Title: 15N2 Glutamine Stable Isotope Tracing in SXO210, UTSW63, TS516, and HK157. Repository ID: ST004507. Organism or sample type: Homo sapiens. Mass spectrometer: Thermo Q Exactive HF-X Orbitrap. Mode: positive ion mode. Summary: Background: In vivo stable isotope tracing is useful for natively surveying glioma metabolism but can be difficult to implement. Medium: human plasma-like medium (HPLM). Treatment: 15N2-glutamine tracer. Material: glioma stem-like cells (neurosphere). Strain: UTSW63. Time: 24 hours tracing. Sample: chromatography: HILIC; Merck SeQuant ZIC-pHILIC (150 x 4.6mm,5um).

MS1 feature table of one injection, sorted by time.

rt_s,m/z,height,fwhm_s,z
599,122.088,2.6e4,23,-
599,239.105,1.8e4,12,-
600,172.975,7.6e4,41,-
600,552.954,6.6e4,6,-
600,77.071,3.2e4,25,-
600,238.037,2.6e4,7,-
600,221.016,2.5e4,20,-
600,391.283,2.4e4,19,-
600,124.058,2.2e4,19,-
600,127.086,2.0e4,7,-
602,235.079,2.2e4,18,-
602,222.087,2.2e4,15,-
603,324.202,3.4e4,11,-
603,168.945,3.2e4,32,-
603,336.846,2.5e4,73,-
603,185.990,2.2e4,11,-
604,140.985,2.2e5,48,-
604,162.899,5.6e4,19,-
604,375.007,5.2e4,28,-
604,388.225,2.1e4,27,-
604,85.028,2.1e4,52,-
605,250.024,9.2e4,70,-
605,146.925,5.1e4,28,-
605,167.996,4.4e4,35,-
605,292.934,3.7e4,63,-
605,444.029,3.2e4,7,-
605,420.831,2.6e4,26,-
605,161.050,2.4e4,20,-
605,396.841,2.2e4,5,-
605,174.895,2.2e4,8,-
605,83.049,2.0e4,11,-
605,572.826,2.0e4,15,-
606,117.102,5.7e4,13,-
606,399.848,2.1e4,13,-
607,126.970,2.1e5,39,-
607,118.065,3.8e4,7,-
607,228.231,3.4e4,23,-
607,156.990,3.0e4,33,-
607,445.026,2.7e4,8,-
607,328.160,2.0e4,9,-
607,392.872,2.0e4,9,-
607,313.112,2.0e4,12,-
609,165.050,2.2e5,49,-
609,171.112,2.1e5,330,1
609,224.827,4.9e4,11,-
609,404.175,2.5e4,16,-
609,412.888,2.3e4,18,-
609,138.066,2.3e4,34,-
609,77.071,2.2e4,14,-
609,134.936,2.1e4,22,-
609,141.065,2.0e4,21,-
610,390.875,6.7e4,50,-
610,278.902,5.0e4,25,-
610,250.891,4.4e4,23,-
610,195.122,4.0e4,19,-
610,188.908,2.9e4,11,-
610,556.852,2.4e4,15,-
610,321.872,2.4e4,19,-
610,416.860,2.1e4,22,-
611,122.078,4.8e4,26,-
611,454.813,3.3e4,19,-
611,311.943,2.7e4,34,-
611,449.112,2.3e4,20,-
611,210.929,1.9e4,6,-
612,254.979,7.3e4,67,-
612,322.908,7.0e4,83,-
612,354.856,2.8e4,12,-
612,234.909,2.7e4,21,-
612,107.966,2.6e4,93,-
612,205.154,2.5e4,18,-
612,290.883,2.4e4,6,-
612,409.951,2.3e4,19,-
612,253.043,2.2e4,12,-
612,321.912,2.1e4,30,-
612,121.101,2.0e4,34,-
613,452.878,8.0e4,38,-
613,266.865,4.4e4,46,-
613,90.074,4.0e4,12,-
613,118.088,2.8e4,9,-
613,167.110,2.5e4,19,-
613,78.956,1.9e4,7,-
614,122.084,8.0e4,11,-
614,122.056,5.6e4,32,-
614,340.949,2.9e4,29,-
614,299.060,2.6e4,53,-
614,540.328,2.5e4,12,-
614,378.900,2.3e4,13,-
614,92.057,2.2e4,18,-
616,157.133,3.3e4,27,-
616,334.959,2.4e4,9,-
616,227.060,2.3e4,13,-
616,273.973,2.3e4,14,-
616,108.044,2.3e4,14,-
616,80.954,2.2e4,9,-
616,132.084,1.9e4,8,-
617,232.997,2.6e4,15,-
617,193.133,2.3e4,48,-
617,296.925,1.9e4,7,-
618,371.042,1.6e5,8,-
618,387.016,1.3e5,8,-
618,118.122,1.2e5,241,-
618,350.057,5.5e4,7,-
618,408.997,5.4e4,7,-
618,149.057,5.4e4,11,-
618,346.046,5.3e4,13,-
618,424.971,4.4e4,6,-
618,172.922,4.4e4,16,-
618,393.024,4.2e4,8,-
618,287.086,4.1e4,9,-
618,366.031,4.0e4,6,-
618,101.059,2.3e4,11,-
618,230.247,2.1e4,18,-
618,672.405,2.0e4,6,-
619,306.093,1.4e5,11,-
619,381.009,5.9e4,8,-
619,402.990,5.8e4,7,-
619,85.041,3.9e4,5,-
619,631.168,3.8e4,5,-
619,216.978,2.4e4,15,-
619,159.112,2.2e4,48,-
620,88.039,4.1e4,12,-
620,156.948,3.4e4,15,-
620,227.063,3.1e4,15,-
620,131.046,2.8e4,7,-
620,300.861,2.2e4,9,-
622,447.027,1.0e5,6,-
622,310.200,5.1e4,11,-
622,169.133,3.0e4,36,-
622,444.029,2.4e4,9,-
622,136.096,2.2e4,21,-
622,256.983,1.9e4,20,-
623,285.068,1.6e5,11,-
623,356.074,1.2e5,7,-
623,213.098,1.0e5,13,-
623,403.130,8.6e4,8,-
623,463.001,7.8e4,6,-
623,469.009,7.5e4,6,-
623,132.101,6.8e4,23,-
623,484.983,4.6e4,6,-
623,180.086,4.5e4,13,-
623,198.866,3.9e4,9,-
623,378.056,3.7e4,9,-
623,72.044,3.3e4,55,-
623,197.053,3.1e4,11,-
623,194.102,2.9e4,63,-
623,313.112,2.1e4,16,-
624,160.060,2.1e5,6,-
624,136.061,1.6e5,9,-
624,99.055,1.0e5,220,-
624,398.809,9.5e4,5,-
624,214.090,7.0e4,19,-
624,309.087,6.4e4,9,-
624,414.783,6.4e4,6,-
624,322.824,6.0e4,7,-
624,205.081,5.8e4,11,-
624,284.868,5.6e4,8,-
624,177.086,5.5e4,11,-
624,183.964,5.4e4,6,-
624,338.798,5.3e4,7,-
624,105.042,4.8e4,8,-
624,212.841,4.8e4,9,-
624,220.915,4.8e4,6,-
624,429.010,4.8e4,6,-
624,224.907,4.5e4,68,-
624,270.953,4.5e4,61,-
624,356.837,4.1e4,5,-
624,142.034,2.5e4,7,-
624,127.050,2.5e4,12,-
624,342.899,2.4e4,11,-
624,249.071,2.3e4,5,-
624,89.055,2.2e4,109,-
624,165.990,2.2e4,19,-
624,153.127,1.9e4,12,-
624,445.026,1.9e4,9,-
624,322.999,1.9e4,8,-
624,367.990,1.8e4,13,-
625,174.886,1.5e5,8,-
625,235.091,1.3e5,6,-
625,294.834,1.2e5,7,-
625,301.042,1.1e5,7,-
625,132.065,1.1e5,8,-
625,300.842,9.9e4,7,-
625,358.871,5.9e4,8,-
625,382.836,5.6e4,6,-
625,374.845,4.7e4,9,-
625,90.074,4.2e4,18,-
625,198.088,4.0e4,11,-
625,383.216,4.0e4,8,-
625,236.889,3.8e4,6,-
625,472.974,3.6e4,8,-
625,492.814,3.6e4,9,-
625,110.060,3.5e4,12,-
625,204.097,3.2e4,27,-
625,89.034,3.2e4,9,-
625,306.851,3.0e4,6,-
625,176.884,3.0e4,6,-
625,436.765,2.8e4,5,-
625,217.081,2.4e4,7,-
625,400.038,2.3e4,8,-
625,387.969,2.2e4,41,-
